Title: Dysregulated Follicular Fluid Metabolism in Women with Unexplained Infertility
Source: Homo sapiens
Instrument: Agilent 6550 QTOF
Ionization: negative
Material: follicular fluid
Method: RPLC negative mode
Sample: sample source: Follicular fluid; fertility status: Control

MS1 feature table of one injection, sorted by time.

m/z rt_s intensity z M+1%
214.9245 1095 5.2e2 - -
258.7624 1095 4.3e2 - -
135.8930 1095 2.8e2 - -
168.8328 1096 8.2e2 - -
157.8594 1096 7.4e2 - -
348.8857 1096 6.2e2 - -
157.9528 1096 2.6e2 - -
170.9863 1099 3.4e2 - -
176.9150 1101 1.0e3 - -
202.9591 1101 5.6e2 - -
200.9188 1102 7.9e2 - -
198.9521 1102 4.7e2 - -
310.9125 1102 3.5e2 - -
180.9853 1103 7.8e2 - -
242.9861 1103 5.5e2 - -
175.8346 1103 4.5e2 - -
377.0817 1103 2.6e2 - -
210.9283 1104 5.3e2 - -
230.9812 1104 4.5e2 - -
236.9276 1104 4.3e2 - -
214.9227 1104 3.6e2 - -
208.9308 1105 8.5e2 - -
236.9085 1105 4.9e2 - -
186.8706 1105 4.5e2 - -
268.7966 1106 5.4e2 - -
266.7949 1106 4.2e2 - -
180.9823 1107 6.7e2 - -
157.8613 1107 6.6e2 - -
216.9195 1107 6.3e2 - -
254.7674 1107 5.7e2 - -
258.7620 1107 5.4e2 - -
154.9892 1107 5.1e2 - -
170.8311 1108 8.0e2 - -
154.9510 1108 7.7e2 - -
212.8886 1108 5.1e2 - -
261.8122 1108 2.5e2 - -
204.8232 1110 3.8e2 - -
312.8784 1111 8.0e2 - -
232.9272 1111 7.5e2 - -
217.8492 1111 6.6e2 - -
179.8392 1111 6.4e2 - -
256.8198 1111 5.4e2 - -
184.9480 1112 9.3e2 - -
152.9771 1112 5.6e2 - -
180.9870 1113 5.7e2 - -
214.8529 1113 3.2e2 - -
268.7941 1114 4.3e2 - -
216.9894 1115 4.4e2 - -
187.8696 1115 3.0e2 - -
260.7836 1116 7.1e2 - -
170.8343 1116 6.5e2 - -
182.9520 1116 4.3e2 - -
204.9868 1116 4.1e2 - -
205.8365 1117 7.3e2 - -
194.8802 1117 4.1e2 - -
155.9070 1117 3.8e2 - -
212.8938 1119 6.0e2 - -
125.8709 1119 4.2e2 - -
180.9718 1119 4.1e2 - -
218.9845 1122 4.7e2 - -
218.9278 1124 5.8e2 - -
154.9559 1125 9.7e2 - -
266.7882 1125 3.7e2 - -
230.9849 1126 5.6e2 - -
258.8174 1127 6.5e2 - -
136.9121 1127 4.2e2 - -
212.8897 1127 3.8e2 - -
311.8819 1127 3.4e2 - -
223.8371 1128 1.3e3 - -
314.8762 1128 8.0e2 - -
256.7615 1128 6.7e2 - -
202.9586 1128 5.2e2 - -
180.9819 1128 4.7e2 - -
202.8260 1128 4.4e2 - -
132.8799 1129 2.0e3 - -
141.8685 1129 5.9e2 - -
242.9832 1129 4.4e2 - -
272.9030 1131 9.0e2 - -
222.8405 1131 5.8e2 - -
125.8719 1131 3.9e2 - -
310.9112 1131 3.4e2 - -
182.9874 1131 2.9e2 - -
176.9118 1133 6.0e2 - -
202.8008 1133 5.0e2 - -
260.7800 1133 4.8e2 - -
164.9248 1134 7.2e2 - -
190.8868 1134 5.4e2 - -
212.8568 1135 4.4e2 - -
112.9062 1135 4.2e2 - -
220.9831 1135 3.1e2 - -
270.7972 1135 2.9e2 - -
154.9903 1136 5.0e2 - -
312.9051 1136 3.9e2 - -
140.9159 1137 9.1e2 - -
154.9522 1137 7.6e2 - -
256.8191 1137 6.8e2 - -
114.9534 1137 4.2e2 - -
252.8941 1137 3.7e2 - -
135.8919 1137 3.6e2 - -
170.8308 1138 9.1e2 - -
256.7648 1138 8.3e2 - -
198.9517 1138 4.7e2 - -
158.8906 1139 1.0e3 - -
212.8934 1139 7.3e2 - -
253.8240 1139 5.2e2 - -
110.9059 1140 8.9e2 - -
332.9170 1140 6.8e2 - -
377.0830 1140 2.6e2 - -
132.8807 1141 1.9e3 - -
264.7815 1141 6.7e2 - -
216.9842 1142 3.7e2 - -
262.7812 1144 7.6e2 - -
258.7617 1144 6.5e2 - -
152.9734 1144 3.0e2 - -
217.8470 1145 6.8e2 - -
176.9161 1146 7.8e2 - -
170.9852 1146 4.1e2 - -
254.7636 1147 4.6e2 - -
125.8716 1148 6.1e2 - -
230.9882 1148 5.7e2 - -
190.8894 1150 6.0e2 - -
208.9027 1151 7.9e2 - -
168.8337 1152 9.3e2 - -
112.9037 1152 6.9e2 - -
115.9196 1152 5.5e2 - -
182.9517 1152 4.7e2 - -
132.8828 1153 2.1e3 - -
232.9227 1153 9.1e2 - -
136.8875 1153 7.4e2 - -
214.9243 1153 3.3e2 - -
192.8855 1155 9.6e2 - -
220.8432 1155 9.2e2 - -
204.9877 1155 6.2e2 - -
152.8806 1156 1.0e3 - -
126.9022 1156 4.6e2 - -
152.9772 1157 5.2e2 - -
154.9476 1158 7.9e2 - -
176.9153 1158 7.3e2 - -
160.9137 1158 6.9e2 - -
198.9535 1158 5.4e2 - -
268.7964 1158 4.0e2 - -
178.9920 1158 3.7e2 - -
312.8796 1159 1.1e3 - -
170.8348 1159 1.1e3 - -
136.8619 1159 9.0e2 - -
202.8013 1159 4.8e2 - -
190.8868 1159 4.0e2 - -
254.7681 1160 5.4e2 - -
163.0006 1160 4.4e2 - -
216.9856 1160 4.0e2 - -
157.9057 1160 3.4e2 - -
212.8884 1161 5.4e2 - -
311.8802 1161 4.7e2 - -
268.9102 1161 3.9e2 - -
258.8206 1162 5.8e2 - -
261.8106 1162 3.9e2 - -
192.9887 1163 5.4e2 - -
204.9880 1163 5.2e2 - -
115.9197 1164 4.8e2 - -
157.8577 1167 4.6e2 - -
230.9013 1167 2.8e2 - -
146.9858 1168 3.2e2 - -
216.9191 1169 6.0e2 - -
220.9815 1169 4.7e2 - -
202.8274 1169 4.0e2 - -
377.0839 1169 3.8e2 - -
145.8803 1169 2.9e2 - -
170.8333 1170 1.1e3 - -
116.9487 1170 6.6e2 - -
280.9814 1170 4.8e2 - -
210.9271 1171 5.0e2 - -
194.8825 1171 3.2e2 - -
254.9362 1172 1.4e3 - -
175.8377 1172 6.7e2 - -
260.7825 1172 5.0e2 - -
254.7658 1172 3.5e2 - -
230.9856 1173 6.6e2 - -
286.9085 1173 2.5e2 - -
242.9850 1174 6.9e2 - -
118.0280 1174 6.7e2 - -
154.9570 1174 6.6e2 - -
158.9184 1174 6.3e2 - -
157.9065 1174 4.0e2 - -
218.9868 1175 4.8e2 - -
190.8906 1175 3.5e2 - -
132.8838 1176 2.1e3 - -
122.8923 1176 6.9e2 - -
168.9471 1176 4.5e2 - -
200.9189 1177 4.4e2 - -
204.8229 1179 4.5e2 - -
170.8815 1179 4.1e2 - -
220.9780 1179 3.7e2 - -
115.9180 1180 4.3e2 - -
186.8720 1180 3.6e2 - -
224.9954 1180 2.8e2 - -
207.8332 1181 4.7e2 - -
198.9506 1182 6.9e2 - -
268.9103 1182 3.8e2 - -
154.9881 1182 3.3e2 - -
256.7650 1185 6.1e2 - -
170.9855 1185 4.0e2 - -
252.9414 1186 1.1e3 - -
180.9874 1186 6.1e2 - -
232.9847 1186 3.1e2 - -
217.8496 1188 4.6e2 - -
179.8403 1190 6.8e2 - -
170.8812 1191 3.8e2 - -
182.9534 1191 3.1e2 - -
332.9157 1192 7.4e2 - -
165.8352 1192 5.3e2 - -
253.8241 1192 4.8e2 - -
163.0002 1192 3.7e2 - -
132.8805 1193 2.0e3 - -
140.9163 1194 6.4e2 - -
190.8884 1195 6.1e2 - -
268.7965 1195 4.0e2 - -
155.9077 1195 4.0e2 - -
204.9902 1196 4.9e2 - -
177.8417 1196 3.5e2 - -
216.9182 1198 4.1e2 - -
242.9865 1198 4.1e2 - -
346.8871 1199 1.2e3 - -
162.0171 1199 6.6e2 - -
160.9140 1199 5.8e2 - -
115.9187 1199 4.9e2 - -
258.9188 1199 3.3e2 - -
212.8928 1201 5.8e2 - -
126.9027 1201 4.7e2 - -
260.7842 1201 4.6e2 - -
162.9973 1201 4.5e2 - -
220.9840 1201 4.4e2 - -
154.9469 1202 7.8e2 - -
198.9491 1202 4.7e2 - -
264.9885 1202 3.8e2 - -
170.9423 1203 5.4e2 - -
157.9060 1203 3.7e2 - -
282.9787 1203 3.7e2 - -
408.8977 1203 3.6e2 - -
252.9413 1204 6.3e2 - -
168.9466 1204 5.3e2 - -
192.9893 1204 5.2e2 - -
280.9841 1204 4.8e2 - -
407.8988 1204 3.2e2 - -
157.8613 1205 7.0e2 - -
165.8365 1205 5.8e2 - -
112.9043 1205 5.2e2 - -
186.8732 1205 4.7e2 - -
146.9860 1207 3.2e2 - -
264.7785 1208 5.7e2 - -
216.9875 1208 4.2e2 - -
253.8232 1208 3.8e2 - -
218.9863 1208 3.5e2 - -
202.8250 1209 3.6e2 - -
182.9524 1209 3.4e2 - -
258.7640 1209 3.3e2 - -
200.9203 1210 3.1e2 - -
331.9161 1212 7.4e2 - -
218.9274 1212 4.5e2 - -
198.9520 1213 6.2e2 - -
162.0150 1213 5.4e2 - -
214.9222 1213 4.4e2 - -
204.8215 1213 3.2e2 - -
141.8681 1214 5.4e2 - -
194.8816 1214 4.2e2 - -
155.9085 1215 5.2e2 - -
310.9115 1216 4.6e2 - -
125.8719 1216 4.0e2 - -
158.9496 1217 7.2e2 - -
192.9864 1217 5.1e2 - -
272.9048 1218 5.3e2 - -
154.9909 1218 4.3e2 - -
220.8427 1219 7.7e2 - -
154.9532 1220 6.9e2 - -
177.8427 1220 5.2e2 - -
228.9884 1220 4.8e2 - -
165.8353 1221 5.8e2 - -
115.9184 1221 3.7e2 - -
266.9834 1221 2.6e2 - -
134.9157 1223 9.6e2 - -
312.8759 1223 8.4e2 - -
264.7793 1223 5.4e2 - -
268.9107 1223 4.9e2 - -
202.8011 1223 4.2e2 - -
132.8816 1224 2.4e3 - -
208.9320 1224 1.4e3 - -
168.8348 1224 1.1e3 - -
158.9186 1224 6.3e2 - -
256.7640 1224 5.0e2 - -
258.8183 1224 4.7e2 - -
258.7611 1225 4.9e2 - -
216.9202 1225 3.3e2 - -
118.0284 1226 4.6e2 - -
190.8887 1226 4.3e2 - -
218.9863 1227 4.3e2 - -
127.8691 1228 4.7e2 - -
313.8780 1228 4.3e2 - -
212.8919 1229 5.0e2 - -
254.9849 1229 4.1e2 - -
316.8756 1229 3.0e2 - -
216.9894 1230 3.5e2 - -
208.9854 1230 3.3e2 - -
194.9260 1231 6.4e2 - -
112.9051 1231 4.3e2 - -
254.7677 1231 3.6e2 - -
311.8815 1232 4.0e2 - -
130.9904 1234 5.6e2 - -
230.9834 1235 5.6e2 - -
310.8801 1235 5.3e2 - -
204.9878 1235 5.2e2 - -
300.9898 1235 3.1e2 - -
222.8428 1236 4.6e2 - -
204.8221 1236 4.1e2 - -
163.0002 1236 3.9e2 - -
176.9138 1237 5.0e2 - -
115.9194 1237 4.0e2 - -
135.8930 1238 6.1e2 - -
170.9429 1238 4.5e2 - -
246.9981 1238 3.3e2 - -
142.9917 1238 3.1e2 - -
266.9864 1239 4.5e2 - -
164.9255 1239 4.4e2 - -
232.9213 1240 9.6e2 - -
210.9298 1240 7.1e2 - -
157.9061 1240 4.5e2 - -
218.9296 1240 3.8e2 - -
198.9530 1241 6.5e2 - -
162.0169 1242 6.0e2 - -
184.9477 1242 4.9e2 - -
228.9905 1242 4.5e2 - -
179.8401 1243 5.9e2 - -
232.9245 1246 9.3e2 - -
116.9941 1246 6.5e2 - -
202.8001 1246 4.7e2 - -
252.8940 1247 3.6e2 - -
110.9058 1249 7.1e2 - -
207.8344 1249 6.4e2 - -
408.8962 1249 3.7e2 - -
162.9969 1249 3.2e2 - -
297.8200 1249 2.9e2 - -
180.9867 1250 5.6e2 - -
262.7811 1251 7.8e2 - -
170.8445 1251 6.6e2 - -
158.9498 1251 5.0e2 - -
126.9022 1251 4.6e2 - -
112.9052 1252 5.2e2 - -
190.8897 1252 3.7e2 - -
186.8713 1252 3.4e2 - -
331.9180 1253 5.9e2 - -
175.8374 1253 5.7e2 - -
168.8338 1254 8.0e2 - -
242.9844 1254 5.4e2 - -
125.8715 1254 4.1e2 - -
220.9815 1255 4.3e2 - -
216.9877 1255 4.3e2 - -
254.9846 1257 3.3e2 - -
132.8805 1258 2.1e3 - -
170.8336 1258 8.9e2 - -
152.8803 1258 8.6e2 - -
258.8194 1258 6.1e2 - -
164.9260 1258 4.2e2 - -
253.8236 1258 3.9e2 - -
194.9861 1258 3.4e2 - -
170.9413 1259 5.0e2 - -
173.8361 1259 4.4e2 - -
154.9920 1259 4.1e2 - -
284.9950 1259 2.9e2 - -
194.9266 1260 6.5e2 - -
256.8204 1260 6.2e2 - -
192.8839 1261 7.3e2 - -
224.9948 1261 4.5e2 - -
312.8759 1262 7.3e2 - -
178.8560 1262 3.0e2 - -
234.9290 1263 1.1e3 - -
155.9088 1263 5.3e2 - -
177.8411 1263 4.0e2 - -
258.9203 1264 4.2e2 - -
190.8914 1265 4.1e2 - -
260.7831 1265 3.9e2 - -
164.9233 1265 2.8e2 - -
311.8817 1266 4.6e2 - -
184.9491 1266 4.3e2 - -
408.8953 1269 3.9e2 - -
144.9450 1269 3.5e2 - -
134.8654 1270 1.3e3 - -
407.8985 1270 3.9e2 - -
168.8348 1271 8.9e2 - -
232.9261 1271 8.3e2 - -
158.9175 1271 4.9e2 - -
168.9468 1271 4.4e2 - -
230.9877 1271 4.3e2 - -
172.9556 1272 7.0e2 - -
248.9930 1272 4.6e2 - -
220.9817 1272 4.5e2 - -
180.9889 1273 6.7e2 - -
268.7994 1273 5.8e2 - -
254.9854 1273 4.9e2 - -
162.9989 1273 4.7e2 - -
118.0279 1273 4.7e2 - -
157.9054 1274 4.8e2 - -
179.8382 1274 3.8e2 - -
